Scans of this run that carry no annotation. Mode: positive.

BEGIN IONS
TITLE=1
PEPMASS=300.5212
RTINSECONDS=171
130.086 12
138.061 12
147.113 7
155.080 8
169.133 14
172.110 7
197.103 100
198.108 10
214.130 59
285.203 18
END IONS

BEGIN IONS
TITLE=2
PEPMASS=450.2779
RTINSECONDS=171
129.104 12
147.110 11
169.133 15
197.104 38
214.128 41
260.195 22
285.202 18
313.199 19
416.243 28
444.240 100
END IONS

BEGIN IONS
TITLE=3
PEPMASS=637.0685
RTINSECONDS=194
84.043 17
129.102 54
189.083 21
199.070 17
217.082 26
231.100 17
301.170 28
330.166 16
504.289 19
601.331 100
END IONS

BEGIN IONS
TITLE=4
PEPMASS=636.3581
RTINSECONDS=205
110.072 68
183.150 74
205.120 53
209.092 52
252.109 72
294.181 62
363.208 56
393.212 58
420.231 100
448.229 70
END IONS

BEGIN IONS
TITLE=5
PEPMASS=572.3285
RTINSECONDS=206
110.071 26
183.149 100
205.117 14
211.144 46
252.110 25
282.181 18
334.187 17
365.205 40
365.710 24
413.735 20
END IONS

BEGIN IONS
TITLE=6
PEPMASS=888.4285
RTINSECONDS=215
120.082 23
183.150 45
191.119 25
211.144 44
219.110 15
268.171 12
286.176 100
287.185 14
348.157 11
676.332 8
END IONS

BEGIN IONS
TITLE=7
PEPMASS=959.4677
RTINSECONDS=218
183.149 25
189.126 8
197.127 4
211.144 26
270.149 5
286.176 100
287.181 13
385.244 9
830.618 5
858.654 4
END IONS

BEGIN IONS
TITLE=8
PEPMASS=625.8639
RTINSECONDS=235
354.176 5
355.959 6
478.992 5
540.023 7
541.009 16
558.018 6
559.021 5
622.028 22
623.032 100
624.032 20
END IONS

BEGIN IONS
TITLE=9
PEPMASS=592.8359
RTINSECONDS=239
120.082 26
198.125 23
217.133 52
226.118 100
244.165 57
245.128 23
339.198 20
444.237 33
507.227 26
582.356 23
END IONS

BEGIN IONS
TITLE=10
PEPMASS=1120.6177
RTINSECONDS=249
199.182 83
426.235 84
572.330 77
598.320 78
784.937 90
785.445 62
862.475 97
895.993 61
896.487 100
1120.620 75
END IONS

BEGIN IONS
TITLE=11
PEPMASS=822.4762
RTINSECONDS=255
183.148 20
212.140 14
226.120 64
227.116 14
354.174 17
383.209 24
620.380 18
660.350 100
661.355 34
759.406 24
END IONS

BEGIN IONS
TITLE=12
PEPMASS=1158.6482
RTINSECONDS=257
199.181 84
227.174 100
426.235 72
711.401 36
785.444 65
862.480 100
871.501 32
1143.647 99
1144.649 98
1158.639 76
END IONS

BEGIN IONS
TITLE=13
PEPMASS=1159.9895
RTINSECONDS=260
199.179 39
227.175 100
426.231 31
572.334 40
711.410 35
862.479 44
953.061 29
1143.655 76
1144.648 66
1158.320 48
END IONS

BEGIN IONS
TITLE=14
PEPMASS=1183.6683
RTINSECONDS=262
157.134 22
185.128 77
298.212 100
784.942 26
785.442 39
862.483 43
863.479 26
988.553 28
1143.646 38
1144.663 31
END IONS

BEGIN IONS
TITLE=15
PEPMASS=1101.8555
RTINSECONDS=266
126.055 26
144.071 17
186.078 30
204.086 100
205.118 15
325.186 13
366.139 42
396.220 13
580.346 14
862.472 14
END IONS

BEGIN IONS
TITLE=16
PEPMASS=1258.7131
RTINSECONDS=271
226.118 65
354.178 55
426.231 45
663.408 50
805.981 44
862.477 66
1059.651 61
1060.662 49
1143.647 100
1144.650 48
END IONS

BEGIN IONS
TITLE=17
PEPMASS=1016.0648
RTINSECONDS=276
169.133 89
197.128 71
211.142 38
325.187 100
396.226 61
415.252 39
426.234 49
509.313 73
572.830 45
622.390 54
END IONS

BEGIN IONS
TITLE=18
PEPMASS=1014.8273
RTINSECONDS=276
169.133 100
183.151 50
197.130 87
205.119 58
280.169 55
325.188 98
396.224 90
572.329 49
622.390 41
862.478 39
END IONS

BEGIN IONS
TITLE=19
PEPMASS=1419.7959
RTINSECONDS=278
183.148 100
211.142 46
213.161 67
310.212 100
311.215 38
423.294 41
453.246 42
1414.795 57
1415.046 71
1415.309 42
END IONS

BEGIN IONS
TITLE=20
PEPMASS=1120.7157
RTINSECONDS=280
183.149 58
211.145 83
226.119 100
245.129 40
268.165 41
318.144 46
340.162 46
410.240 40
566.326 38
1037.546 44
END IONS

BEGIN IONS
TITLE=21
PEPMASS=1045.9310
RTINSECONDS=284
185.128 41
197.133 38
205.118 33
211.145 41
217.133 41
226.120 100
323.171 40
354.176 54
453.251 33
620.378 34
END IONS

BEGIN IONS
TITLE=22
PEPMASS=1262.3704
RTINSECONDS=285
183.150 47
226.116 88
268.167 40
367.236 53
410.239 60
473.243 44
566.328 42
1071.561 73
1072.062 100
1072.565 50
END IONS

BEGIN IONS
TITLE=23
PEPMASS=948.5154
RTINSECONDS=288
211.144 38
226.119 31
268.129 100
286.139 100
326.209 40
371.228 46
381.213 92
399.223 61
507.222 51
948.515 54
END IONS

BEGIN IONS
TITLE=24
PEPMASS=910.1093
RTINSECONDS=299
183.148 89
197.130 24
198.122 59
211.144 52
226.118 100
278.118 35
339.204 26
354.178 24
488.254 42
507.226 34
END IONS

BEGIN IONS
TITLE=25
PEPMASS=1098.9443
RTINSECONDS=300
183.149 39
204.087 20
211.144 47
226.117 100
268.129 23
323.169 34
436.255 45
453.246 21
507.219 21
1059.611 20
END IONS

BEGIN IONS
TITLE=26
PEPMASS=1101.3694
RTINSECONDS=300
183.150 36
204.090 18
211.144 54
226.118 100
227.106 18
268.129 20
323.171 22
381.215 23
436.255 25
511.286 24
END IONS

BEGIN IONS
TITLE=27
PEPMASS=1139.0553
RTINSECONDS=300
183.149 41
211.143 43
226.118 100
227.122 23
323.173 25
341.178 22
354.176 16
436.255 39
453.243 17
1059.625 16
END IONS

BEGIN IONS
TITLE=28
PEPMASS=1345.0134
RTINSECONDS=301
197.127 16
198.121 19
226.117 100
227.121 18
323.165 24
324.230 19
327.165 20
354.169 20
436.264 20
470.237 20
END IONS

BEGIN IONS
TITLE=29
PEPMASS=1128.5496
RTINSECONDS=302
183.150 52
211.142 40
226.119 100
226.154 22
298.178 25
309.157 21
323.171 27
436.252 38
598.315 23
624.375 21
END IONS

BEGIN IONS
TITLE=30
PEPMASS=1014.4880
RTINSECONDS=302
101.071 26
183.149 67
198.123 32
211.145 50
226.118 100
323.172 38
354.177 33
436.252 27
624.368 33
640.375 26
END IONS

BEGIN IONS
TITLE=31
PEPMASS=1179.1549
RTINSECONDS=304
183.147 18
198.124 21
211.143 19
226.118 100
227.119 17
341.181 81
342.183 19
436.256 28
511.288 18
905.486 17
END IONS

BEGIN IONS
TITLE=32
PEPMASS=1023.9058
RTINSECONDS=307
183.147 50
211.143 52
226.118 100
268.127 85
286.142 71
342.240 56
354.175 32
381.211 88
399.223 41
1023.899 45
END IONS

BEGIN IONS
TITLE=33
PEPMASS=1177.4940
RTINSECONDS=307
183.150 28
198.123 31
211.143 41
226.118 100
323.171 27
341.183 60
342.190 21
436.249 22
624.367 20
640.373 21
END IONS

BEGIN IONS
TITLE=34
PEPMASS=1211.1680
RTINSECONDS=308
183.148 26
211.145 37
226.118 100
268.129 40
286.137 27
327.164 35
381.214 33
436.256 48
529.297 77
964.548 23
END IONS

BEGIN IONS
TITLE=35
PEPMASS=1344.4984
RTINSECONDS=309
226.119 24
268.127 16
286.141 9
323.169 12
399.230 11
436.258 18
438.235 100
439.237 26
511.277 10
1059.621 13
END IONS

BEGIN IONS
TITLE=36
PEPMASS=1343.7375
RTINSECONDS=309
226.115 42
323.174 22
381.218 16
399.222 16
436.260 13
438.234 100
439.237 19
440.250 13
598.310 11
1059.620 12
END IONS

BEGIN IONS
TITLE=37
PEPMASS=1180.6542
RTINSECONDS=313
183.147 52
211.144 77
226.118 75
268.128 37
286.142 28
339.200 30
360.195 100
371.232 28
381.212 40
507.220 28
END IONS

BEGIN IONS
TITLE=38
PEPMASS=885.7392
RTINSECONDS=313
183.149 55
211.145 61
212.143 26
226.118 100
227.121 28
245.127 24
268.128 43
286.139 47
360.198 31
507.226 24
END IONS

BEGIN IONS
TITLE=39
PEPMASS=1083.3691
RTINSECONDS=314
183.149 34
211.146 48
226.118 100
268.128 39
286.137 41
323.171 32
381.210 41
399.227 31
436.256 43
624.369 34
END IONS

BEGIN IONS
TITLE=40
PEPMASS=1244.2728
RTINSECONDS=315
183.151 29
211.142 31
226.118 100
268.129 60
286.141 68
341.182 81
342.184 29
381.210 39
399.222 56
1172.121 32
END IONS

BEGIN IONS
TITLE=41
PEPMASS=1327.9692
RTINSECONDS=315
183.149 33
211.141 47
226.119 100
286.142 73
371.228 32
381.210 52
399.228 45
436.251 62
511.289 39
624.368 39
END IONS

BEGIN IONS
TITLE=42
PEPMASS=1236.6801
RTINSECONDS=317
183.149 20
198.123 19
226.119 100
286.141 17
341.182 79
342.188 22
381.215 16
436.255 35
1059.620 14
1060.618 15
END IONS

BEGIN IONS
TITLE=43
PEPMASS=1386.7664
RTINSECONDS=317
183.151 47
211.141 46
268.166 45
367.231 45
410.241 73
473.242 48
584.313 55
1167.605 49
1363.734 100
1364.728 71
END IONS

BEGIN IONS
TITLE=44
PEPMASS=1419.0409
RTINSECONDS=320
226.118 18
268.128 18
323.169 12
371.227 11
381.207 12
415.234 42
436.248 20
533.302 12
737.395 100
738.408 22
END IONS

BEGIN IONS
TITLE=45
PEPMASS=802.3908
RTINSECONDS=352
188.092 6
211.141 5
220.037 36
236.039 5
337.275 100
338.275 28
430.101 7
448.144 5
556.314 11
766.397 7
END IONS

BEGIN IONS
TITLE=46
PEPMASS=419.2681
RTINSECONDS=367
211.099 11
229.111 16
230.111 3
247.122 60
248.125 7
265.131 100
266.135 11
283.142 9
401.259 2
419.266 3
END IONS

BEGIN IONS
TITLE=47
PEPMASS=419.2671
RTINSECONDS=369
183.036 4
211.101 22
229.112 28
230.112 5
247.121 70
248.130 9
265.132 100
266.137 14
283.147 6
419.263 6
END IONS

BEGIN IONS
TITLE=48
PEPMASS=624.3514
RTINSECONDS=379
331.952 3
337.274 4
393.969 3
415.975 3
455.985 5
475.996 4
477.988 6
540.005 15
558.015 7
622.030 100
END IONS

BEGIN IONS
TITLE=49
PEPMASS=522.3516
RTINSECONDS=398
122.110 6
170.868 6
184.073 100
185.078 9
314.051 7
339.291 23
340.291 12
352.281 7
359.136 7
408.911 6
END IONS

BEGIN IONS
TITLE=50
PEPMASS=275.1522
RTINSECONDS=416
87.957 4
107.051 3
145.098 3
198.128 3
226.127 6
239.132 19
252.866 3
257.144 25
258.146 4
275.153 100
END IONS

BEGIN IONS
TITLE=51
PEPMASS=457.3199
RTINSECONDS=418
239.132 10
257.144 21
258.147 2
275.153 100
276.158 9
277.185 6
293.164 46
294.167 7
311.174 5
END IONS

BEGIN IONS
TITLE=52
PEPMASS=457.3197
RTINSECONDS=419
239.129 14
257.143 28
258.146 2
275.154 100
276.156 17
277.161 2
277.188 7
293.165 34
294.166 11
311.175 8
END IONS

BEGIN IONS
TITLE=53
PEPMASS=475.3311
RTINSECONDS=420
131.000 4
239.131 18
257.142 26
275.153 100
276.157 25
279.035 4
291.122 4
293.162 63
294.185 4
311.175 5
END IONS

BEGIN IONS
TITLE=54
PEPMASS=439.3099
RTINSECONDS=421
101.023 7
218.997 7
239.129 24
257.144 33
258.143 7
275.153 100
276.156 13
293.162 28
304.060 7
311.182 8
END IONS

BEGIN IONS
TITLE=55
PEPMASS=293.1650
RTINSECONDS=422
123.046 6
140.950 6
147.997 8
181.040 6
239.133 34
242.164 7
257.145 37
275.153 100
276.156 21
293.163 64
END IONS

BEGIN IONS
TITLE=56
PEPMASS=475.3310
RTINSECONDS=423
239.131 25
240.137 11
257.145 16
275.037 6
275.154 100
276.156 26
293.161 51
294.163 10
318.992 8
475.324 8
END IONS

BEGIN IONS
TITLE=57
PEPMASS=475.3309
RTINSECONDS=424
239.134 17
257.140 36
275.154 100
293.163 66
294.165 7
298.174 9
438.062 5
439.304 6
456.295 6
457.311 7
END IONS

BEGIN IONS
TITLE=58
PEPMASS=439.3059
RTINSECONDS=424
200.078 7
239.132 13
257.145 14
269.188 7
275.155 100
276.151 18
293.014 7
293.163 40
298.867 7
437.190 8
END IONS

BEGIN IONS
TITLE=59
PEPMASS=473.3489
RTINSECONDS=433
112.027 42
167.022 27
217.126 23
223.050 96
267.163 23
285.175 58
303.185 100
322.221 38
359.211 39
377.217 29
END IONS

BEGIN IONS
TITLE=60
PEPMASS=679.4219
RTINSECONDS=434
267.167 9
285.173 16
303.184 100
304.187 10
321.194 16
341.200 15
359.214 24
375.248 24
377.221 12
569.413 22
END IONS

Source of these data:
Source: Homo sapiens
Instrument: maXis
Method: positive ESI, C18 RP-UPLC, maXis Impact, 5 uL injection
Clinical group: healthy
Extract: methanol-water (4:1)
Material: breast milk
